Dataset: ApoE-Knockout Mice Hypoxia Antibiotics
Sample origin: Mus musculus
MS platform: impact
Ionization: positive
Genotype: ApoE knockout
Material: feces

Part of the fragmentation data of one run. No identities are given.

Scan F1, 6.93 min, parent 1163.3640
m/z	norm. int.
86.0977	9
87.1013	5
146.9825	36
147.9889	5
164.9921	5
184.0426	7
184.0748	100
185.0771	6
577.5178	12
578.5161	8
597.4816	5
599.5010	22
600.5123	8
601.5074	7
625.5284	5
721.4837	6
722.4644	5
723.4181	8
723.4943	41
724.4990	15
725.4605	5
725.4984	7
749.4970	5
750.5164	8
760.5829	22
761.5828	10
780.5571	9
782.5665	81
783.5684	49
784.5724	23
786.5969	10
787.6296	6
804.5514	5
806.5570	5
808.5798	7
809.5745	7

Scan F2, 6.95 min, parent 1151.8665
m/z	norm. int.
86.0955	4
104.1083	2
125.0021	3
146.9825	17
164.9905	3
184.0049	2
184.0740	100
185.0779	7
186.0792	2
477.3396	1
500.3191	2
504.3434	2
577.5226	5
578.5117	3
599.5004	7
600.4316	2
600.5017	5
697.4991	2
723.4935	11
724.4949	7
725.5031	2
756.5565	5
757.5542	2
758.5547	2
760.5854	24
761.5003	2
761.5881	13
762.5853	4
763.5989	2
770.5775	2
774.6148	2
780.5378	2
781.5531	2
782.5643	28
783.5704	18
784.5693	9

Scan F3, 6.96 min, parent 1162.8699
m/z	norm. int.
125.0021	4
146.9816	18
164.9875	4
184.0401	6
184.0739	100
185.0782	6
577.5181	5
578.5237	6
599.4988	22
600.5061	12
603.5262	5
721.4787	4
723.4927	15
724.4969	15
725.4970	4
734.5670	4
747.5010	4
754.5409	5
756.5551	5
760.5723	13
761.5774	10
775.5962	6
780.5531	6
781.5358	4
782.5657	55
783.5698	33
784.5765	10
785.5681	8
786.5980	4
787.6101	4
788.5984	4
806.5687	5
807.5533	6
808.5781	11
809.5818	7
809.6490	4

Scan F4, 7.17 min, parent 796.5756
m/z	norm. int.
81.0698	6
104.1052	10
115.0735	4
121.0997	5
124.9833	5
133.0857	4
146.9818	34
162.9546	5
163.0217	5
182.8641	6
184.0752	100
185.0726	7
186.0787	4
193.1571	4
264.2678	9
265.2777	5
282.2832	4
332.2090	4
478.3016	5
589.5099	3
591.5374	6
593.5378	4
595.4876	4
599.4885	4
600.4980	5
611.5049	8
613.4741	4
613.5175	9
623.4908	4
733.3423	6
735.4637	3
735.5131	5
737.4956	11
738.5134	3
739.4762	4
794.5714	4

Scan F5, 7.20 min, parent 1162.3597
m/z	norm. int.
86.0959	9
146.9817	38
147.9866	8
159.1673	9
184.0731	85
185.0546	7
185.0768	12
186.0780	7
198.0942	7
505.3419	6
577.5137	13
578.5119	10
599.5014	28
600.5005	9
723.4863	41
723.5850	11
724.4992	21
725.5151	7
749.3343	7
750.5049	5
756.5490	8
757.5469	8
760.5895	26
761.4978	5
761.5797	14
774.5964	10
780.5565	11
781.5688	5
782.4481	5
782.5670	100
783.2253	13
783.5656	65
784.5503	10
806.5714	7
808.5842	17
809.5650	9

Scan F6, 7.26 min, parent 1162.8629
m/z	norm. int.
86.0978	10
113.1292	6
146.9820	24
164.9930	7
184.0741	100
185.0784	5
186.0854	8
577.5192	9
599.5033	17
600.5044	7
623.4333	5
625.5190	9
721.4828	5
723.3917	8
723.4897	35
724.4984	14
749.4945	5
756.5114	8
758.5651	7
760.5833	9
761.5628	11
774.6021	8
780.5378	5
781.5610	8
782.4864	15
782.5674	67
783.5671	37
784.4938	7
784.5756	17
785.5719	8
786.5992	11
787.6044	11
787.8746	7
806.5622	5
807.6014	5
808.5822	10

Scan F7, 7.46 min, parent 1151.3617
m/z	norm. int.
86.0975	5
146.9819	31
184.0746	100
185.0728	4
198.0878	7
577.4948	4
599.3621	5
599.4993	8
600.4207	5
600.4985	5
601.5089	4
721.4653	7
723.4413	9
723.4891	7
724.4962	6
725.4935	6
748.5797	6
756.5523	11
757.5491	8
758.5508	4
760.4467	4
760.5823	15
761.5822	7
762.5862	7
763.5964	4
769.5573	4
774.6193	4
780.5491	5
781.5379	5
782.5640	43
783.5652	21
784.5829	6
785.5526	4
808.5887	3
809.5946	4

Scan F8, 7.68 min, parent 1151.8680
m/z	norm. int.
125.0016	8
146.9596	9
146.9845	16
184.0741	100
184.1238	10
185.0708	10
186.0822	8
522.3160	9
579.4971	8
599.4827	14
601.4894	9
723.4625	6
723.5049	13
724.4948	7
755.5093	8
756.5048	5
756.5597	6
757.5391	6
760.5910	24
761.4658	9
761.5834	22
782.4991	8
782.5663	37
783.5619	12
785.5475	7
988.2655	22

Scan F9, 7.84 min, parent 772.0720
m/z	norm. int.
86.0996	4
99.0816	3
107.0826	4
108.9847	3
112.1233	4
124.9005	3
146.9828	15
184.0738	100
185.0811	9
186.0711	3
205.1186	4
259.1571	3
280.2634	3
354.3817	3
357.7215	3
365.2374	4
407.2423	4
433.1519	3
442.2234	3
552.4857	3
563.3699	3
563.5086	5
577.5161	9
578.5256	6
590.5512	3
599.5011	11
600.5051	7
710.4835	2
723.4903	6
725.4673	3
733.8226	5
756.5475	3
760.5780	5
761.5852	7
768.5453	2
769.5486	3

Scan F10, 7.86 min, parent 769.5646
m/z	norm. int.
85.1029	4
93.0685	5
109.0929	5
113.0933	5
124.9998	13
146.9829	32
149.1429	4
157.1257	5
164.9899	6
165.0827	5
177.1124	4
184.0748	100
236.2467	5
307.2713	5
394.2076	4
461.2732	4
467.2350	4
496.7373	5
505.3445	4
507.3027	5
561.4056	4
575.4778	5
577.5128	4
593.3810	4
599.5032	11
667.9673	4
707.4694	5
708.5373	4
709.4874	4
711.4995	5
723.4989	5
724.5021	5
725.0778	5
760.5846	8
761.5695	7
766.5657	4

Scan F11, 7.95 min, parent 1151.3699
m/z	norm. int.
86.0975	5
125.0051	3
146.9832	12
164.9946	2
184.0748	100
185.0764	5
186.0739	2
198.0869	5
504.3794	2
524.3799	3
577.5135	6
578.5485	3
597.4526	3
599.4985	7
600.5070	8
698.4695	3
722.5326	3
723.4953	11
724.4889	5
749.5225	2
756.5498	6
757.5554	6
758.5670	3
759.5931	3
760.5870	26
761.5884	10
762.5089	2
762.6039	6
768.4559	2
775.6035	4
781.5745	4
782.4436	2
782.5634	34
783.5656	15
784.5766	9
785.5706	3

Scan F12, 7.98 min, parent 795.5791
m/z	norm. int.
81.0716	6
86.0961	5
87.1022	5
95.0888	6
98.9871	6
124.9968	12
146.9829	49
162.9607	5
164.9899	6
184.0756	100
185.0776	10
264.2617	5
387.2952	4
459.2386	4
467.2495	6
479.3264	5
551.3441	5
577.5164	11
578.5308	5
591.5282	8
599.4966	13
600.5035	5
611.4910	6
613.5074	5
625.5225	9
725.4970	5
733.4871	8
735.4926	6
736.5137	6
737.5152	5
747.4830	8
749.5127	8
782.5552	9
782.6365	5
783.5261	8
783.5693	5

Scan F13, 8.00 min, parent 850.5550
m/z	norm. int.
86.0936	7
95.0810	7
142.0026	6
146.9819	29
164.9935	10
184.0740	22
188.0109	7
243.0221	7
252.2789	8
264.2557	7
282.2878	6
284.0029	6
285.2493	7
293.3066	6
310.3121	5
326.2372	6
577.4676	10
577.5107	16
578.5319	12
599.3280	6
599.4974	31
600.4984	14
601.5336	10
602.5156	7
649.6588	6
666.6216	8
667.4838	6
667.6426	7
723.4933	38
724.4922	21
725.5013	7
726.4901	6
782.4269	5
782.5635	100
783.5618	43
784.5709	8

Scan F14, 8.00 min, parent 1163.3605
m/z	norm. int.
86.0975	12
120.1156	3
146.9543	3
146.9841	22
164.9949	6
184.0748	97
185.0790	8
186.0827	4
198.0887	5
504.3356	3
526.3305	3
577.5139	10
599.4988	28
600.5021	9
601.5120	6
625.5199	4
626.5192	4
722.5374	3
723.3019	3
723.3675	3
723.4927	36
724.4965	10
725.4977	8
756.5527	4
760.5773	10
761.5893	7
774.5995	3
780.5513	5
781.5500	3
782.5656	100
783.5702	50
784.5767	13
785.5834	4
807.5695	4
808.5850	8
810.5983	5

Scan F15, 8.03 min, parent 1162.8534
m/z	norm. int.
99.1148	7
138.0573	6
146.9828	31
164.9927	15
184.0736	40
184.1230	6
280.0887	7
423.1946	9
467.2672	6
577.4614	6
577.5125	8
578.5078	7
599.3754	6
599.4969	18
600.5071	6
624.8439	10
723.4938	29
724.4901	23
725.5054	8
727.4996	6
750.5004	7
761.5786	7
774.5930	6
780.5062	7
781.5382	7
782.4432	6
782.5600	100
783.5045	11
783.5610	42
784.5756	19
785.5709	12
793.0665	6
808.5911	11
810.5815	6
817.7227	6
832.5780	6

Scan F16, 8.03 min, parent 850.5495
m/z	norm. int.
86.0980	9
109.1006	6
137.1346	5
138.1392	4
146.9818	72
150.0554	4
164.9915	11
165.1663	4
184.0760	9
195.0038	5
204.0352	4
304.9979	4
328.3142	4
418.7045	4
430.8402	3
467.2493	6
577.5267	11
578.5221	7
579.5054	4
598.5063	4
599.3417	4
599.4968	31
600.5029	22
601.5083	7
723.4847	50
724.4890	16
768.5724	4
780.5563	6
781.5400	3
782.4121	6
782.4504	5
782.5616	100
783.5638	55
784.5717	9
785.5703	7
838.5356	3
